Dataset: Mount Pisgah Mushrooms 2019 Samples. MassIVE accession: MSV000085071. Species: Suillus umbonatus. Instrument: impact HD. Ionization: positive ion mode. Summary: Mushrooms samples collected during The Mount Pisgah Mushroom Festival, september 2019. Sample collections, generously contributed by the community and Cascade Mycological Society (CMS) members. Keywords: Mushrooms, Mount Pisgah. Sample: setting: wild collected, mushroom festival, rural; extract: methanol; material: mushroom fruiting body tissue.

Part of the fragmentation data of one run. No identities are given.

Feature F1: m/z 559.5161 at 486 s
mz:175.0125; height:5 | mz:184.9590; height:8 | mz:192.9922; height:4 | mz:211.0834; height:3 | mz:240.9563; height:5 | mz:557.2947; height:4 | mz:557.3729; height:4 | mz:557.4556; height:6 | mz:557.4843; height:6 | mz:559.5159; height:100

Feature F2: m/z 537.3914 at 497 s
mz:80.9171; height:5 | mz:119.0583; height:3 | mz:122.0752; height:4 | mz:123.0176; height:5 | mz:175.0104; height:4 | mz:175.0347; height:6 | mz:176.0426; height:5 | mz:181.0638; height:3 | mz:184.9592; height:7 | mz:191.0179; height:3 | mz:191.0468; height:3 | mz:280.0763; height:3 | mz:281.2835; height:3 | mz:282.2667; height:24 | mz:283.2697; height:4 | mz:284.2747; height:4 | mz:299.2935; height:6 | mz:326.9962; height:3 | mz:341.1940; height:4 | mz:354.7937; height:3 | mz:537.3958; height:100

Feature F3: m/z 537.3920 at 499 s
mz:133.9938; height:2 | mz:162.0275; height:2 | mz:176.0466; height:6 | mz:184.9579; height:6 | mz:191.0197; height:2 | mz:200.9557; height:3 | mz:205.0570; height:3 | mz:218.0580; height:2 | mz:256.2528; height:3 | mz:264.2481; height:2 | mz:281.2861; height:7 | mz:282.2672; height:12 | mz:283.2649; height:4 | mz:299.2938; height:3 | mz:300.2956; height:2 | mz:311.2837; height:4 | mz:341.1898; height:2 | mz:365.0889; height:2 | mz:535.3186; height:5 | mz:535.3691; height:3 | mz:537.3933; height:100

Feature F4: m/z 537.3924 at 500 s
mz:80.9166; height:1 | mz:160.0110; height:1 | mz:162.0270; height:1 | mz:175.0113; height:1 | mz:175.0357; height:2 | mz:176.0127; height:1 | mz:176.0432; height:1 | mz:184.9594; height:4 | mz:200.9326; height:1 | mz:200.9571; height:1 | mz:223.0771; height:1 | mz:256.2507; height:2 | mz:264.2562; height:1 | mz:282.2648; height:10 | mz:283.2473; height:1 | mz:299.2933; height:1 | mz:311.2782; height:1 | mz:336.7948; height:1 | mz:346.9604; height:1 | mz:363.1685; height:1 | mz:369.1987; height:3 | mz:381.7877; height:1 | mz:479.2164; height:1 | mz:535.2485; height:1 | mz:537.3920; height:100

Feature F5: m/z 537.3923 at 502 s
mz:80.9165; height:1 | mz:109.0725; height:2 | mz:176.0442; height:2 | mz:177.0505; height:2 | mz:184.9583; height:6 | mz:191.0193; height:2 | mz:200.9604; height:3 | mz:204.0433; height:1 | mz:217.0689; height:2 | mz:240.9569; height:1 | mz:242.9210; height:1 | mz:256.2479; height:3 | mz:267.1440; height:1 | mz:274.2676; height:1 | mz:281.2851; height:3 | mz:282.2675; height:9 | mz:283.2702; height:5 | mz:285.2809; height:2 | mz:299.2913; height:2 | mz:312.2805; height:1 | mz:535.2014; height:2 | mz:535.3303; height:1 | mz:537.3921; height:100

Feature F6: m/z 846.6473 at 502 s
mz:329.1398; height:1 | mz:843.4976; height:1 | mz:844.4794; height:1 | mz:846.6470; height:100

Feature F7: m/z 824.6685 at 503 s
mz:96.0519; height:6 | mz:121.0763; height:5 | mz:135.0937; height:4 | mz:137.1084; height:3 | mz:161.1103; height:4 | mz:175.1263; height:3 | mz:205.1811; height:4 | mz:247.2267; height:4 | mz:259.2279; height:19 | mz:260.2331; height:3 | mz:264.2597; height:5 | mz:276.2548; height:100 | mz:277.2584; height:25 | mz:278.2616; height:3 | mz:294.2670; height:12 | mz:323.3195; height:3 | mz:368.3436; height:13 | mz:369.3404; height:5 | mz:406.3602; height:6 | mz:410.3614; height:3 | mz:434.3976; height:8 | mz:446.3955; height:6 | mz:458.3934; height:3 | mz:464.4066; height:14 | mz:465.4030; height:4 | mz:614.5854; height:4 | mz:615.5822; height:6 | mz:626.5860; height:49 | mz:627.5873; height:16 | mz:628.6026; height:15 | mz:629.6031; height:5 | mz:644.5942; height:34 | mz:645.5990; height:13 | mz:806.6537; height:22 | mz:807.6589; height:12 | mz:821.5919; height:3

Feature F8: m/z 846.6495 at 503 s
mz:176.0419; height:1 | mz:210.0316; height:1 | mz:537.3527; height:1 | mz:843.6732; height:1 | mz:843.7656; height:1 | mz:844.6239; height:1 | mz:846.6496; height:100

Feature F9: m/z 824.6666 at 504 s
mz:95.0570; height:3 | mz:109.0785; height:4 | mz:133.9955; height:3 | mz:165.0868; height:3 | mz:176.0488; height:3 | mz:225.0573; height:3 | mz:234.2135; height:3 | mz:247.2245; height:5 | mz:259.2288; height:24 | mz:260.2284; height:5 | mz:264.2597; height:3 | mz:276.2559; height:100 | mz:277.2611; height:19 | mz:278.2561; height:5 | mz:294.2646; height:17 | mz:368.3421; height:13 | mz:369.3419; height:4 | mz:378.3655; height:3 | mz:406.3663; height:9 | mz:410.3637; height:3 | mz:434.3918; height:5 | mz:446.3899; height:8 | mz:458.3958; height:5 | mz:464.4007; height:13 | mz:465.4078; height:9 | mz:626.5890; height:47 | mz:627.5928; height:24 | mz:628.6048; height:13 | mz:629.6105; height:5 | mz:644.5909; height:19 | mz:645.6053; height:17 | mz:646.6252; height:4 | mz:806.6461; height:9 | mz:807.6559; height:4 | mz:808.6664; height:3 | mz:821.5860; height:5

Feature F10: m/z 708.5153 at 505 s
mz:176.0432; height:1 | mz:192.9886; height:2 | mz:383.1301; height:2 | mz:437.1873; height:2 | mz:439.1990; height:14 | mz:440.2021; height:5 | mz:441.2050; height:1 | mz:495.2622; height:78 | mz:496.2642; height:27 | mz:497.2632; height:5 | mz:551.3268; height:100 | mz:552.3321; height:32 | mz:553.3353; height:5 | mz:554.3379; height:1 | mz:607.3899; height:88 | mz:608.3949; height:45 | mz:609.3940; height:6 | mz:610.4101; height:3 | mz:663.4549; height:71 | mz:664.4590; height:39 | mz:665.4709; height:6 | mz:674.6036; height:1 | mz:705.5115; height:2 | mz:706.4223; height:2 | mz:708.5184; height:3

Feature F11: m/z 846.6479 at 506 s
mz:162.0322; height:3 | mz:183.0707; height:4 | mz:190.9975; height:3 | mz:191.0228; height:3 | mz:216.9066; height:3 | mz:329.1502; height:4 | mz:394.1835; height:3 | mz:717.4623; height:3 | mz:846.6492; height:100

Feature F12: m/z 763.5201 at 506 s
mz:97.0450; height:4 | mz:101.0430; height:100 | mz:102.0460; height:5 | mz:176.0452; height:4 | mz:184.9628; height:5 | mz:197.0602; height:6 | mz:258.9235; height:5 | mz:309.1113; height:4 | mz:484.3965; height:4 | mz:495.2564; height:5 | mz:502.4175; height:8 | mz:503.4205; height:6 | mz:537.3883; height:4 | mz:603.5401; height:4 | mz:607.4050; height:4 | mz:615.5961; height:4 | mz:663.4496; height:4
